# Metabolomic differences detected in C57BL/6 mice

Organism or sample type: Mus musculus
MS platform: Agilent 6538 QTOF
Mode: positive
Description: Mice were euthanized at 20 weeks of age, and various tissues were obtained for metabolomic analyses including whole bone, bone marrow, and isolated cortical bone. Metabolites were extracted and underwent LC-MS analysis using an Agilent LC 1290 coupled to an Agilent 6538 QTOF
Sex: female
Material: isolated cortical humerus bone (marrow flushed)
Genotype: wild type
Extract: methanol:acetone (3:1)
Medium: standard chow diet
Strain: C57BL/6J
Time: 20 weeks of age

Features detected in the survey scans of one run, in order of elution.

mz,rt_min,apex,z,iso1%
245.095,20.32,1.8e3,-,-
269.129,20.32,1.6e3,-,-
217.097,20.35,3.8e3,-,-
146.897,20.35,2.4e3,-,-
110.067,20.37,1.6e3,-,-
120.964,20.41,5.9e3,-,-
117.931,20.41,3.1e3,-,-
237.869,20.41,1.5e3,-,-
165.909,20.41,1.3e3,-,-
197.895,20.44,1.4e3,-,-
217.103,20.46,4.0e3,-,-
195.909,20.46,1.8e3,-,-
297.164,20.46,1.6e3,-,-
176.926,20.48,3.3e3,-,-
196.894,20.48,2.1e3,-,-
386.798,20.48,1.7e3,-,-
108.077,20.48,1.6e3,-,-
307.254,20.48,1.3e3,-,-
137.962,20.50,2.7e3,-,-
178.903,20.50,1.4e3,-,-
149.042,20.55,1.8e3,-,-
278.869,20.57,1.5e3,-,-
174.143,20.62,2.6e3,-,-
146.077,20.62,2.2e3,-,-
110.056,20.62,1.8e3,-,-
116.928,20.66,6.4e3,-,-
120.968,20.66,6.1e3,-,-
99.998,20.66,1.9e3,-,-
200.901,20.69,1.7e3,-,-
197.895,20.69,1.5e3,-,-
141.953,20.71,7.3e3,-,-
138.101,20.71,2.4e3,-,-
301.134,20.71,2.1e3,-,-
121.964,20.71,1.6e3,-,-
283.874,20.71,1.4e3,-,-
162.894,20.73,2.6e3,-,-
231.905,20.78,2.5e3,-,-
126.965,20.80,2.2e3,-,-
204.889,20.80,1.8e3,-,-
111.940,20.80,1.8e3,-,-
